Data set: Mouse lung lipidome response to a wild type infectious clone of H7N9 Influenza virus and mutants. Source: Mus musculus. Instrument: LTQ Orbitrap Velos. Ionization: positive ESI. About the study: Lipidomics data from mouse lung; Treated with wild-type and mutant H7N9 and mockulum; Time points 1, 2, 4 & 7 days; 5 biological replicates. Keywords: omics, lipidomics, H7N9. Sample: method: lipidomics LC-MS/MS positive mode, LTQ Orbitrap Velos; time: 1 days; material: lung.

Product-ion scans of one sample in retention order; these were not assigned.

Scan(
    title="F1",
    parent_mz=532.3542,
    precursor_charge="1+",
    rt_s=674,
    Mz=np.array([375.1720,431.2346,487.2968,319.1097,532.3546]),
    i=np.array([999,778,267,48,43])
)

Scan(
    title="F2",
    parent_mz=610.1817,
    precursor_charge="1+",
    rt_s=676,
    Mz=np.array([355.0697,285.0095,221.0841,299.0618,149.0447,281.0510,239.0948,400.9840,415.0363,418.9940]),
    i=np.array([999,269,268,197,155,148,136,122,95,61])
)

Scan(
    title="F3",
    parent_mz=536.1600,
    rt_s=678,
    Mz=np.array([299.0617,281.0511,415.0367,149.0448,359.0278,344.9767,341.0185,434.2432,223.0637,167.0552]),
    i=np.array([999,832,647,525,160,158,134,123,123,121])
)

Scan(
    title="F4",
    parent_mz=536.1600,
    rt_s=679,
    Mz=np.array([519.1472,503.1436,490.3458,281.0496,491.3659,489.2909,518.2586,519.7755,434.2479]),
    i=np.array([999,361,255,243,158,58,57,41,36])
)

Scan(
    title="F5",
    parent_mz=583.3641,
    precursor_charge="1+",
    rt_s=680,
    Mz=np.array([482.2433,481.3425,527.3313,538.2779,525.3323,565.3319,520.5278,566.3717,526.3611,502.4477]),
    i=np.array([999,508,357,270,199,182,136,127,124,96])
)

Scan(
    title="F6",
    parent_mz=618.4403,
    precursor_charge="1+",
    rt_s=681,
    Mz=np.array([600.4466,560.4136,573.2776,555.2513,519.2735,559.3141,131.9837,546.3742,601.3765,361.0845]),
    i=np.array([999,913,891,640,593,407,358,351,329,213])
)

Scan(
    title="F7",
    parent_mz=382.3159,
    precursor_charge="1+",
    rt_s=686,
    Mz=np.array([103.0431,337.1771,175.0922,364.2500,365.3093,319.2016,326.2511,337.9581,322.2856,340.2583]),
    i=np.array([999,561,542,223,207,95,94,52,37,37])
)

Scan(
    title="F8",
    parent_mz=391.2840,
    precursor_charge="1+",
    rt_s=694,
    Mz=np.array([148.9765,279.1067,113.0353,261.1027,166.9573,373.2751,335.1045,260.2804]),
    i=np.array([999,961,409,234,138,65,45,44])
)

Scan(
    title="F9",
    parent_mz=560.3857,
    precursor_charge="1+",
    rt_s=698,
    Mz=np.array([515.3859,487.3459,497.3849,542.7985,513.8671,560.3779,543.4808,524.6974,500.5586,413.4836]),
    i=np.array([999,597,540,440,388,251,248,232,216,212])
)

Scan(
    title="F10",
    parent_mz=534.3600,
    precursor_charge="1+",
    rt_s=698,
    Mz=np.array([377.1784,433.2407,376.1756,432.2376,489.3029,375.1741,534.3578,320.1142,488.2965]),
    i=np.array([999,949,740,449,418,173,61,52,49])
)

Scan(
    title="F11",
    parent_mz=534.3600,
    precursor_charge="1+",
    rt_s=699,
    Mz=np.array([489.2705,488.3361,433.2267,432.2279,489.9905,487.3705]),
    i=np.array([999,368,182,122,40,31])
)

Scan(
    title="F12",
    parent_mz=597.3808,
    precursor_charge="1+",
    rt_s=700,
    Mz=np.array([552.3582,579.4390,580.2975,534.4502,454.3801,353.1406,412.4141,444.8204,589.5519,422.2460]),
    i=np.array([999,869,396,264,206,192,190,169,164,160])
)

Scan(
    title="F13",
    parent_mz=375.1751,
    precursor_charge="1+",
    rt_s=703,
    Mz=np.array([319.1099,375.1726,263.0470]),
    i=np.array([999,547,515])
)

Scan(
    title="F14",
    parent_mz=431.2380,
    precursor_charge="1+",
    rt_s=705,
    Mz=np.array([375.1720,319.1094,98.9842,263.0462,208.9530,210.9501,361.0251]),
    i=np.array([999,609,506,99,96,48,36])
)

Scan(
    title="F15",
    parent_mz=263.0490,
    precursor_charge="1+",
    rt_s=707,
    Mz=np.array([245.1979,220.9964,221.9091,123.1047,149.1138,189.1801,203.1072,218.0561,227.2700,246.1123]),
    i=np.array([999,116,109,72,61,57,52,45,44,42])
)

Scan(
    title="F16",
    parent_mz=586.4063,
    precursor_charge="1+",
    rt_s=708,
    Mz=np.array([569.3690,487.2362,435.4329,541.4753,523.4153,526.3668,431.2709,505.3736,570.3601,551.2280]),
    i=np.array([999,519,200,102,97,79,60,46,42,41])
)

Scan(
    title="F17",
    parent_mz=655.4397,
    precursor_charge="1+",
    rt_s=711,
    Mz=np.array([599.3567,545.3962,597.2809,600.3145,637.3947,543.2939,592.5481,610.4554,470.4827,203.1609]),
    i=np.array([999,747,238,134,109,88,58,54,52,43])
)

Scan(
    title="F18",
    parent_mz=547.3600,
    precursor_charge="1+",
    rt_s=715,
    Mz=np.array([502.2657,529.3362,501.6596,488.3255,362.3272,502.9101,487.4118,530.4318,538.4956,515.1282]),
    i=np.array([999,290,169,117,114,110,105,68,67,62])
)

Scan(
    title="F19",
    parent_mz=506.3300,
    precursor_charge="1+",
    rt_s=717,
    Mz=np.array([377.1783,376.1756,433.2403,320.1132,321.1155,375.1739,319.1102,432.2369,387.1749,97.0651]),
    i=np.array([999,689,195,179,176,84,67,56,45,40])
)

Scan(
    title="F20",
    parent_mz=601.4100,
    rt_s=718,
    Mz=np.array([450.1522,394.0885,452.1672,393.0859,449.1479,451.1635,115.1232,388.1987,395.0982,476.5347]),
    i=np.array([999,612,521,443,384,193,181,70,61,55])
)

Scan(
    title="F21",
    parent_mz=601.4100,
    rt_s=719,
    Mz=np.array([450.1344,556.1057,452.1250,449.1745,495.2421,451.2231,494.2700,584.5165,583.3053,497.2751]),
    i=np.array([999,658,417,370,275,202,140,133,112,112])
)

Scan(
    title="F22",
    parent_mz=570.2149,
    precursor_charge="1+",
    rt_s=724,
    Mz=np.array([553.2117,552.2962,449.1206,385.2363,525.3347,507.4566,465.3844,391.2050,311.3029,489.3956]),
    i=np.array([999,916,612,544,383,159,104,83,62,59])
)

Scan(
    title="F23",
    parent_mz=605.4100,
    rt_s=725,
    Mz=np.array([547.3917,546.4444,560.3749,265.2639]),
    i=np.array([999,153,44,33])
)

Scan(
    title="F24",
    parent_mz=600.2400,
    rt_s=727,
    Mz=np.array([449.1484,451.1631,393.0860,600.2391,395.0976,387.1933,450.1503,433.1533,394.0905,544.1824]),
    i=np.array([999,795,754,195,123,73,55,44,39,38])
)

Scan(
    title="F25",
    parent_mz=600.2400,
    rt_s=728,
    Mz=np.array([449.0875,451.1382,555.0966,494.1939,450.0716,583.5066,496.2351,537.3351]),
    i=np.array([999,601,436,294,92,72,40,33])
)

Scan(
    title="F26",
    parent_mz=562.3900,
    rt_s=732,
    Mz=np.array([517.1934,544.4495,499.5863,487.3267,498.7903,449.3139,545.3801,489.1495,474.0982,502.2960]),
    i=np.array([999,701,285,228,189,187,161,154,131,122])
)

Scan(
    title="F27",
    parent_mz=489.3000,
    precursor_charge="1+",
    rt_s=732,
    Mz=np.array([377.1784,376.1755,320.1125,321.1146,375.1731,433.2412,319.1100,400.9857]),
    i=np.array([999,609,204,155,125,105,59,32])
)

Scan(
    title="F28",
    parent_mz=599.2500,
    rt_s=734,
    Mz=np.array([394.0901,450.1521,393.0867,449.1487,337.0244,543.1851,269.8470,359.2371,329.4065,508.7389]),
    i=np.array([999,992,652,397,167,81,60,57,57,51])
)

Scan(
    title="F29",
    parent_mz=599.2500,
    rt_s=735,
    Mz=np.array([450.1878,495.2329,449.1815,554.2414,494.2657,543.3337,581.5544,553.3361,313.2771,544.2729]),
    i=np.array([999,362,340,259,101,93,69,59,56,44])
)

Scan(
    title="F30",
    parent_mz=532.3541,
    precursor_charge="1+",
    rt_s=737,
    Mz=np.array([375.1721,431.2346,487.2968,532.3547,319.1097]),
    i=np.array([999,807,294,50,41])
)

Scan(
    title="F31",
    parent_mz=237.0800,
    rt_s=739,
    Mz=np.array([195.0360,116.9682,237.0832,134.9787]),
    i=np.array([999,570,126,92])
)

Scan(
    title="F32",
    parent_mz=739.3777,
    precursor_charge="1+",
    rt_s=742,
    Mz=np.array([722.4279,721.3224,554.4640,681.5292,641.5142,545.4847,694.9011,696.2743,311.1982,411.6980]),
    i=np.array([999,879,793,349,347,302,292,271,239,234])
)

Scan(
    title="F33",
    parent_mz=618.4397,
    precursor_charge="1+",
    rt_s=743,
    Mz=np.array([573.3883,560.4258,600.4576,132.0318,555.2920,545.3290,601.4413,447.3186,519.2551,546.3859]),
    i=np.array([999,363,218,145,117,112,101,96,80,60])
)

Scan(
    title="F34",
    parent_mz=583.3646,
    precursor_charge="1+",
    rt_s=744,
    Mz=np.array([565.1403,538.1542,525.2379,510.3529,566.1451,520.3721,548.1229,540.7335,483.2600,523.2361]),
    i=np.array([999,586,404,389,364,317,183,160,153,152])
)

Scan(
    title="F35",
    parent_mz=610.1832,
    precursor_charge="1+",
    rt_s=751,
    Mz=np.array([355.0695,285.0095,221.0841,149.0448,299.0616,281.0510,400.9846,239.0948,266.9987,418.9952]),
    i=np.array([999,944,529,449,418,333,258,249,190,152])
)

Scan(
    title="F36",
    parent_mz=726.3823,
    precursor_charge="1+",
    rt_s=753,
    Mz=np.array([708.4586,628.5388,681.2722,724.3638,541.5458,532.4551,603.4033,709.9600,667.4943,612.2822]),
    i=np.array([999,697,684,508,478,478,329,299,283,277])
)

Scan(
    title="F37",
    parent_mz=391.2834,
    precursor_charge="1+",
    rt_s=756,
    Mz=np.array([148.9612,279.1048,113.0470,260.9928,335.0764,166.9545,373.2569]),
    i=np.array([999,919,335,272,203,159,50])
)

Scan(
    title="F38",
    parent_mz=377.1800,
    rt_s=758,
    Mz=np.array([377.1783,321.1151,320.1126,265.0521,264.0499,263.0464]),
    i=np.array([999,802,272,177,126,36])
)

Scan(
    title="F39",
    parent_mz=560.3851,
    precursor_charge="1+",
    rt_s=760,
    Mz=np.array([515.4547,497.2730,542.3002,487.3846,384.2321,543.4260,382.3737,477.2525,403.2864,122.9949]),
    i=np.array([999,352,324,322,235,199,191,171,163,157])
)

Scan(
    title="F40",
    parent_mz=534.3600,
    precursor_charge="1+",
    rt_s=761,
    Mz=np.array([377.1785,433.2405,376.1751,432.2382,489.3038,375.1700,534.3601,431.2338,488.2980,320.1125]),
    i=np.array([999,972,689,443,371,123,76,75,63,47])
)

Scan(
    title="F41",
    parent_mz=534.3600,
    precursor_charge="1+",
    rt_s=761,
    Mz=np.array([489.3248,488.4011,433.2656,432.2921,489.9417,487.4375]),
    i=np.array([999,333,182,122,63,33])
)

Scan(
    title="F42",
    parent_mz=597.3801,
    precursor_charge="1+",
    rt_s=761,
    Mz=np.array([449.2129,579.4553,534.3459,552.4957,541.2840,502.2179,494.2384,426.3204,423.2832,551.6858]),
    i=np.array([999,952,634,526,510,317,314,314,276,270])
)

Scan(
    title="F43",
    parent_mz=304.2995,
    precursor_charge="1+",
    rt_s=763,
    Mz=np.array([212.1747,287.1887,286.0980,259.0380,91.1170,261.9618,241.1281,262.8430,269.1213,233.1080]),
    i=np.array([999,457,370,250,142,106,101,83,70,60])
)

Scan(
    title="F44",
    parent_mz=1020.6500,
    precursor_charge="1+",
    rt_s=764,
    Mz=np.array([1002.6636,1003.4945,736.2705,767.5621,962.6746,993.2301,990.4963,532.3562,772.4932,984.7393]),
    i=np.array([999,537,338,332,270,258,257,248,240,220])
)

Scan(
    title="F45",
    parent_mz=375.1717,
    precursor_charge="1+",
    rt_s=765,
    Mz=np.array([319.1095,375.1722,263.0468]),
    i=np.array([999,535,486])
)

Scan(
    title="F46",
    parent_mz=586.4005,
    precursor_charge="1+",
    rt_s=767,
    Mz=np.array([487.3466,526.3431,569.4594,545.3875,541.3523,431.3480,523.4287,568.4410,505.3018,543.3644]),
    i=np.array([999,375,302,207,203,185,173,139,97,52])
)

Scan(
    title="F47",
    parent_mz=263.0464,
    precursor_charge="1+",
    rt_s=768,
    Mz=np.array([245.2377,203.1731,246.2663,207.1850,217.1691,189.1720,193.2429,222.0068,140.8479,220.9717]),
    i=np.array([999,377,254,199,170,160,147,119,112,104])
)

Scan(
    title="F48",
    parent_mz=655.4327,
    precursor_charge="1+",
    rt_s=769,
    Mz=np.array([599.3038,545.3116,597.3992,637.4171,600.3346,543.3632,610.4350,607.2361,470.4736]),
    i=np.array([999,533,265,136,84,48,46,40,31])
)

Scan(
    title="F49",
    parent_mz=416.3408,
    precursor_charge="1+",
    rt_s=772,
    Mz=np.array([357.2372,339.3068,144.9798,371.2690,237.1715,353.2036,255.1302,219.1900,398.3716,283.2101]),
    i=np.array([999,692,511,420,266,237,145,145,91,71])
)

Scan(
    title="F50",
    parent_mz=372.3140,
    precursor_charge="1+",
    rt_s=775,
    Mz=np.array([313.2597,84.9888,327.1765,211.1757,356.0948,314.2971,260.1392,309.1855,355.2207,259.1299]),
    i=np.array([999,175,140,135,91,64,58,53,45,42])
)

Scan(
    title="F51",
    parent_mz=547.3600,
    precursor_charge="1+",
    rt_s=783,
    Mz=np.array([530.3857,502.3679,529.3934,538.5274,362.2659,484.2738,487.2572,489.2667,446.2871,361.2502]),
    i=np.array([999,614,383,294,207,89,61,61,47,47])
)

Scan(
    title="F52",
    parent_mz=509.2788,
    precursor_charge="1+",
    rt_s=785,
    Mz=np.array([491.3407,464.2730,453.2568,446.3191,451.2011,422.3225,463.3564,454.2347,449.1637,473.4687]),
    i=np.array([999,511,324,277,263,187,186,179,147,123])
)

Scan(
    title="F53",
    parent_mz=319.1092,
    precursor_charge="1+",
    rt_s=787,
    Mz=np.array([263.0125,187.1511,301.2214,264.0320,273.2922,259.1128]),
    i=np.array([999,229,149,57,36,35])
)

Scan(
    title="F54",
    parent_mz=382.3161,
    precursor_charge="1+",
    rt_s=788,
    Mz=np.array([103.0338,175.0473,337.1202,364.3432,365.2767,319.2490,326.2135,324.7963,322.1381,321.2947]),
    i=np.array([999,568,567,321,150,76,61,50,48,43])
)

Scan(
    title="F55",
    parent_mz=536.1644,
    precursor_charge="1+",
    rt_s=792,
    Mz=np.array([299.0617,281.0511,149.0448,415.0364,344.9761,359.0282,167.0552,221.0841,223.0634,341.0178]),
    i=np.array([999,797,594,423,257,136,128,127,107,97])
)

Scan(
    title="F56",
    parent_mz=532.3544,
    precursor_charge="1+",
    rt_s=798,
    Mz=np.array([375.1719,431.2344,487.2967,532.3549,319.1084]),
    i=np.array([999,799,267,50,45])
)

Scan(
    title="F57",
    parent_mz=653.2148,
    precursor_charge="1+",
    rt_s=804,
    Mz=np.array([635.2702,468.3470,597.3259,341.2664,342.2433,636.4288,577.4163,595.4352,537.3884,467.3614]),
    i=np.array([999,725,441,312,163,161,152,141,129,126])
)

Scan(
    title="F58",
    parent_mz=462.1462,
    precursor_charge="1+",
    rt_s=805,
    Mz=np.array([445.0712,444.3771,399.1820,417.2930,402.0887]),
    i=np.array([999,112,108,70,42])
)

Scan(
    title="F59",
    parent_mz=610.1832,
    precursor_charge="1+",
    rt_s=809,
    Mz=np.array([355.0694,285.0095,221.0839,299.0615,149.0447,281.0509,239.0943,400.9848,415.0359,418.9940]),
    i=np.array([999,312,275,193,171,164,133,119,93,75])
)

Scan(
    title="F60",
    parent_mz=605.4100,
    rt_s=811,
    Mz=np.array([547.3844,265.2174,546.4680,587.5974,560.3843,267.2231,545.5479]),
    i=np.array([999,176,160,62,46,42,31])
)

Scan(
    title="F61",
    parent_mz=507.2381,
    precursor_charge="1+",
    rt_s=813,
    Mz=np.array([490.2993,489.3101,462.2368,194.9325,499.0185,449.0592,488.6860,395.0789,461.3922,286.0628]),
    i=np.array([999,582,466,316,272,214,210,169,131,80])
)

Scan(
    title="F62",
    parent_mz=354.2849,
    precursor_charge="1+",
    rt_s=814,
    Mz=np.array([103.0495,175.0067,337.1895,336.2194,309.2252,266.9855]),
    i=np.array([999,687,372,107,98,40])
)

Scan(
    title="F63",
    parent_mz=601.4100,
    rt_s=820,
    Mz=np.array([584.4930,516.2845,583.2925,541.3727,538.4028,573.2062,513.1600,527.3522,343.4012,313.3849]),
    i=np.array([999,607,392,258,228,130,107,90,86,82])
)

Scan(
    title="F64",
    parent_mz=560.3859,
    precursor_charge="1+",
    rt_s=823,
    Mz=np.array([515.4677,542.6279,497.3308,543.4499,525.3726,501.3434,294.1706,371.2322,211.1318,486.7589]),
    i=np.array([999,561,482,454,192,186,146,141,138,136])
)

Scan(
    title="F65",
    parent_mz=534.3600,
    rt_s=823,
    Mz=np.array([433.2401,489.3031,377.1783,376.1754,432.2378,534.3599,488.3024,375.1725]),
    i=np.array([999,587,571,408,390,201,104,83])
)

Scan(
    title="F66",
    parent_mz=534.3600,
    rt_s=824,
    Mz=np.array([489.3190,488.3453,433.2542,432.2524,487.5509]),
    i=np.array([999,429,181,134,56])
)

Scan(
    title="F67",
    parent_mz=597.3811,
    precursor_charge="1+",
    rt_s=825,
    Mz=np.array([552.3299,579.3223,541.2747,534.4281,580.4391,586.8455,480.4622,356.2351,553.5115,456.3770]),
    i=np.array([999,989,618,520,517,440,429,414,391,361])
)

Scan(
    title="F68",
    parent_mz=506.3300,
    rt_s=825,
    Mz=np.array([377.1780,376.1755,433.2401,432.2379,489.3057,375.1691,320.1140,321.1163,184.0733]),
    i=np.array([999,625,481,124,114,99,64,58,45])
)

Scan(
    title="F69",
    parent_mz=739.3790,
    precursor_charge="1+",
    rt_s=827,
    Mz=np.array([721.5437,554.5127,274.1291,677.4454,275.1510,679.4691,722.4062,695.4775,641.6193,329.3432]),
    i=np.array([999,345,319,266,256,236,199,192,177,118])
)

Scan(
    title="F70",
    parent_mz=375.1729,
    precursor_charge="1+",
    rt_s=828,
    Mz=np.array([319.1096,375.1723,263.0468]),
    i=np.array([999,545,505])
)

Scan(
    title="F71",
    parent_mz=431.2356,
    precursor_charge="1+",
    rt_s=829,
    Mz=np.array([375.1721,319.1094,263.0468,98.9842]),
    i=np.array([999,586,108,56])
)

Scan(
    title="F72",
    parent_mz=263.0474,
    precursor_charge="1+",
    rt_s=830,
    Mz=np.array([245.2676,189.1884,221.1380,183.1310,235.2487,175.0166,205.2316,217.2007,204.0627,151.1405]),
    i=np.array([999,232,218,197,185,140,129,116,112,61])
)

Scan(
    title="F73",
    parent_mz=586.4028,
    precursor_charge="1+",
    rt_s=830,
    Mz=np.array([487.2983,526.3799,431.2285,545.2745,569.4726,523.4083,541.4116,568.5400,567.8174]),
    i=np.array([999,226,154,146,129,99,70,52,41])
)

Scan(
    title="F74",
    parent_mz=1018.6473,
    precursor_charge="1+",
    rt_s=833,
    Mz=np.array([532.2621,531.2762,1000.5061,878.6294,931.6282,938.6890,518.5447,920.9042,647.2737,882.2423]),
    i=np.array([999,783,239,114,111,101,96,94,75,75])
)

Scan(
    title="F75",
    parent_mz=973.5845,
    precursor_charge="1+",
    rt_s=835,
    Mz=np.array([487.2906,375.1603,431.2258,319.0838,263.0119]),
    i=np.array([999,518,466,74,36])
)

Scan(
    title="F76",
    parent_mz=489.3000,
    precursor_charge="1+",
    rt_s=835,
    Mz=np.array([433.2072,432.2669,377.1467,376.1510,433.8935]),
    i=np.array([999,304,103,70,42])
)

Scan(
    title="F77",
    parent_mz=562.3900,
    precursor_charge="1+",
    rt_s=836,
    Mz=np.array([517.2508,545.3503,487.3358,544.2521,562.3979,489.4177,502.5363,471.2105,506.1916,461.3448]),
    i=np.array([999,503,448,323,215,188,151,149,147,87])
)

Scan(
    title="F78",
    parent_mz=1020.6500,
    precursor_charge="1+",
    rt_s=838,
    Mz=np.array([1002.6388,533.2637,274.1013,946.7732,933.7435,532.4395,972.6731,261.1858,839.6804,531.2082]),
    i=np.array([999,640,515,478,465,428,416,369,360,346])
)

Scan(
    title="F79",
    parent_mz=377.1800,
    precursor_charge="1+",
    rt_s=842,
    Mz=np.array([321.1151,265.0522,377.1789,264.0500,320.1128,263.0465,319.1077]),
    i=np.array([999,531,477,442,399,131,32])
)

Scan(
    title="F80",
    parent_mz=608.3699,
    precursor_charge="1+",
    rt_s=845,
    Mz=np.array([591.4056,590.4380,563.1885,545.5113,549.2530,510.4305,534.3894,553.2985,507.2803,551.2855]),
    i=np.array([999,969,885,839,700,581,429,400,369,364])
)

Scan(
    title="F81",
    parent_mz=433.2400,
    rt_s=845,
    Mz=np.array([98.9843,377.1790,210.9502,208.9529,388.1965,332.1332,377.0917,376.1736,321.1154,331.1301]),
    i=np.array([999,284,250,198,135,133,92,84,75,55])
)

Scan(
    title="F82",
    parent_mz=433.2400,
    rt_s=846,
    Mz=np.array([377.1058,320.8888,388.1574,376.1227,322.9353,415.2520,387.2328,289.0107,377.7551,375.1392]),
    i=np.array([999,315,313,290,204,76,70,56,56,49])
)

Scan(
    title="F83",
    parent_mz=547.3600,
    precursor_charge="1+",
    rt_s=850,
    Mz=np.array([184.0732,405.3155,203.1423,186.0775,185.0771,218.1668,446.2162,133.0858,502.2809,292.2368]),
    i=np.array([999,694,434,412,392,189,186,175,158,145])
)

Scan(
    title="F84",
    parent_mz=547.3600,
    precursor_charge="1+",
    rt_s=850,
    Mz=np.array([502.2381,530.3823,529.3568,505.1899,405.3854,183.9875,488.3673,503.3237]),
    i=np.array([999,438,208,59,49,46,36,33])
)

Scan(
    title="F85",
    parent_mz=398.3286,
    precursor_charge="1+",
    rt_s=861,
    Mz=np.array([339.2228,237.1300,219.1835,269.0934,283.0765,84.9760,353.2548,255.1093,380.2579,241.1015]),
    i=np.array([999,253,138,126,121,116,103,97,74,60])
)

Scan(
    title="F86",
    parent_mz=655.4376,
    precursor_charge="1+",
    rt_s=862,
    Mz=np.array([599.3521,545.4839,597.4512,470.4250,637.4117,371.2057,600.2802,570.3266,543.3849,579.3725]),
    i=np.array([999,425,310,235,225,187,137,133,131,119])
)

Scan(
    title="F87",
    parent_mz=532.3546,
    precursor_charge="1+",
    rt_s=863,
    Mz=np.array([375.1720,431.2344,487.2967,532.3551,319.1092]),
    i=np.array([999,808,277,53,51])
)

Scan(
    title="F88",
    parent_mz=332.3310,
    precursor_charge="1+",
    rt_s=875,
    Mz=np.array([212.1820,332.3280,119.0179,287.1776,290.2609,315.2030,314.3089,214.2246,269.1262]),
    i=np.array([999,763,642,139,93,72,68,59,42])
)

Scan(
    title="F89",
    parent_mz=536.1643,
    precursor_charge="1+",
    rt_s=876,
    Mz=np.array([299.0616,281.0510,149.0447,344.9758,184.0730,167.0552,221.0837,415.0361,359.0280,326.9654]),
    i=np.array([999,815,692,359,220,147,133,130,121,99])
)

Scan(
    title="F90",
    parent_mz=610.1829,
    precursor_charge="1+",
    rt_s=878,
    Mz=np.array([355.0694,285.0094,221.0840,299.0614,149.0447,281.0511,239.0946,400.9843,415.0367,418.9943]),
    i=np.array([999,308,275,183,156,152,127,95,92,51])
)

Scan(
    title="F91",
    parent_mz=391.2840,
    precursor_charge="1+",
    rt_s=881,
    Mz=np.array([148.9472,279.1005,113.0592,261.0601,167.0078,373.2704]),
    i=np.array([999,980,368,260,187,58])
)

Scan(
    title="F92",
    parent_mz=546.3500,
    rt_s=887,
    Mz=np.array([529.4190,528.3759,501.3104,184.0116,485.2545,361.3268,185.0842]),
    i=np.array([999,640,148,103,70,58,54])
)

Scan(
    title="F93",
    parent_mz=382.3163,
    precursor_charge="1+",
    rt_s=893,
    Mz=np.array([103.0744,175.1055,364.3044,337.2309,365.3513,340.7252,308.2626,347.3170,325.2856]),
    i=np.array([999,570,324,259,128,38,36,34,31])
)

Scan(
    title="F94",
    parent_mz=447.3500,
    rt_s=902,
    Mz=np.array([391.1068,149.0233,147.1143,110.9730,122.1043,343.0160,148.8473,410.4848,113.9687]),
    i=np.array([999,547,89,75,75,73,68,66,61])
)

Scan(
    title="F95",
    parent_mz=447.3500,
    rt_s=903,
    Mz=np.array([289.1254,141.1100,431.0550,391.1270,307.1729,99.1202,389.2487,149.0295,429.4447,402.3657]),
    i=np.array([999,773,643,473,344,138,137,96,85,83])
)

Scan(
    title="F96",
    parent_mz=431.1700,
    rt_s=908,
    Mz=np.array([375.1642,320.9151,318.9504,335.1898,271.2991,343.0248,413.3595,215.1576,386.0892,279.0676]),
    i=np.array([999,920,704,528,222,217,171,145,111,93])
)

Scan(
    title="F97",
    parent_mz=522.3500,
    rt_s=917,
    Mz=np.array([184.0731,104.1070,522.3454,185.0769,186.0776,105.1103,504.3352]),
    i=np.array([999,486,380,352,243,145,113])
)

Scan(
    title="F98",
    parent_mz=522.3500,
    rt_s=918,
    Mz=np.array([504.3367,503.3432,183.9814,184.9610,186.0336,502.4694,505.3790]),
    i=np.array([999,236,201,71,51,44,30])
)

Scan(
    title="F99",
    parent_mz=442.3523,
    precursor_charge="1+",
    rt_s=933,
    Mz=np.array([397.2875,271.1870,424.4240,239.1750,379.2864,383.2897,242.1836,425.3434,270.2509,145.0448]),
    i=np.array([999,217,157,139,134,102,73,71,63,51])
)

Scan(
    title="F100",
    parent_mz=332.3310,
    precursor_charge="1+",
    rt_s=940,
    Mz=np.array([212.2089,119.0282,214.2057,287.1129,315.2144,290.2833,269.1754,314.2865,136.0628,213.0125]),
    i=np.array([999,967,255,237,122,111,100,94,88,53])
)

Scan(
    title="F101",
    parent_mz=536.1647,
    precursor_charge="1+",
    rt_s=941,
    Mz=np.array([299.0618,281.0511,149.0448,415.0366,184.0732,344.9762,359.0285,104.1070,221.0841,167.0553]),
    i=np.array([999,830,582,447,278,243,155,130,128,122])
)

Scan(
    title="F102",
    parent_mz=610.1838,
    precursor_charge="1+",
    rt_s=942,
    Mz=np.array([355.0698,285.0096,221.0842,184.0732,299.0616,149.0448,281.0509,239.0946,400.9841,415.0366]),
    i=np.array([999,289,276,194,169,150,148,125,122,108])
)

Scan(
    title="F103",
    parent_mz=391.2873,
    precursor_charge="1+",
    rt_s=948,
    Mz=np.array([279.0854,148.9514,113.0788,260.9689,166.9452,373.2812,335.1098]),
    i=np.array([999,963,343,228,208,74,34])
)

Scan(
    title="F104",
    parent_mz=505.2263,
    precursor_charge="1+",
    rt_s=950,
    Mz=np.array([488.3089,487.2329,460.1356,445.3179,364.3113,449.1650,446.9161,442.5156,362.3951,280.9518]),
    i=np.array([999,467,100,86,76,47,46,39,35,33])
)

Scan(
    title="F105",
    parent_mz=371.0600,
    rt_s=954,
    Mz=np.array([328.9931,259.1273,355.0715,353.2446,241.1548,128.9462,147.0687,194.9468,294.9499,311.1680]),
    i=np.array([999,718,662,284,246,205,186,186,108,105])
)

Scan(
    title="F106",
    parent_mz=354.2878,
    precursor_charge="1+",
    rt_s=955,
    Mz=np.array([103.0316,175.0640,337.2200,336.3385,309.2218]),
    i=np.array([999,711,364,144,119])
)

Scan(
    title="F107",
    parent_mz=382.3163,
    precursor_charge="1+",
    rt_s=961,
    Mz=np.array([103.0320,175.0941,364.2211,337.2549,365.2438,340.0490,347.2810,346.1796,336.4136,285.2803]),
    i=np.array([999,608,256,195,82,45,43,37,35,32])
)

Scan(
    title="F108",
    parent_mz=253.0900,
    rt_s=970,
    Mz=np.array([235.1554,211.0257,217.2142,195.0604,193.1909,197.1690,207.2015,169.0256,179.2067,183.1144]),
    i=np.array([999,336,313,194,173,125,109,84,82,78])
)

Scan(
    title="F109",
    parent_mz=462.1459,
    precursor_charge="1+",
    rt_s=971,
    Mz=np.array([445.1717,444.5413,399.2419,417.3048,443.7123,381.1695,453.9738]),
    i=np.array([999,292,136,94,77,37,31])
)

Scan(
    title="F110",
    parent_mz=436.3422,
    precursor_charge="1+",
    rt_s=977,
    Mz=np.array([391.2750,307.1360,418.2828,390.3328,282.3282,419.3301,373.2651]),
    i=np.array([999,273,209,44,42,36,32])
)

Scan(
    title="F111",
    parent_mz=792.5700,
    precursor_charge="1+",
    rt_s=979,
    Mz=np.array([607.6543,606.6711,605.6521,651.6429,774.4540]),
    i=np.array([999,189,113,73,38])
)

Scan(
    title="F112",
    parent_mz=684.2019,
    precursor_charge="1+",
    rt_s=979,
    Mz=np.array([359.0282,341.0175,149.0448,225.0428,285.0093,221.0839,355.0691,299.0619,239.0946,184.0731]),
    i=np.array([999,662,538,454,402,394,266,225,201,181])
)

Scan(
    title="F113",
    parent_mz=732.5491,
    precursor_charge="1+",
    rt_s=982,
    Mz=np.array([715.6196,183.9947,714.6044,547.4388,301.3304,669.4468,674.6659,184.9199,700.4235,221.2261]),
    i=np.array([999,778,237,111,75,55,42,37,36,36])
)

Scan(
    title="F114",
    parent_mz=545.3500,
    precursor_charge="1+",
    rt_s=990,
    Mz=np.array([184.0730,104.1069,185.0767,444.0811,500.1447,105.1103,527.3339,443.0784]),
    i=np.array([999,441,168,140,114,110,67,46])
)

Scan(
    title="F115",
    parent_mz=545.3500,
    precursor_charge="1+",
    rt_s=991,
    Mz=np.array([500.2410,527.3698,184.0856,501.2935,528.4176,499.2549,482.5021,473.2519,185.0716,485.4287]),
    i=np.array([999,726,238,161,110,98,58,42,38,37])
)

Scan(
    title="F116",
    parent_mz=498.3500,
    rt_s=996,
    Mz=np.array([184.0732,185.0769,186.0775,498.3458,480.3360,104.1069]),
    i=np.array([999,414,336,65,47,33])
)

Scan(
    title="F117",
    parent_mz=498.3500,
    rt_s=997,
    Mz=np.array([480.3318,184.0243,184.9859,185.9857,435.3017,453.3439,481.4033,443.1583,478.3768]),
    i=np.array([999,697,320,283,72,67,59,58,33])
)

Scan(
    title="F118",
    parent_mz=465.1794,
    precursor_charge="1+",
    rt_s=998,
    Mz=np.array([433.1268,387.1946,409.1367,447.2866,448.1765,420.3096,388.1848,434.1328,283.1653,331.1653]),
    i=np.array([999,693,238,154,127,82,59,54,43,42])
)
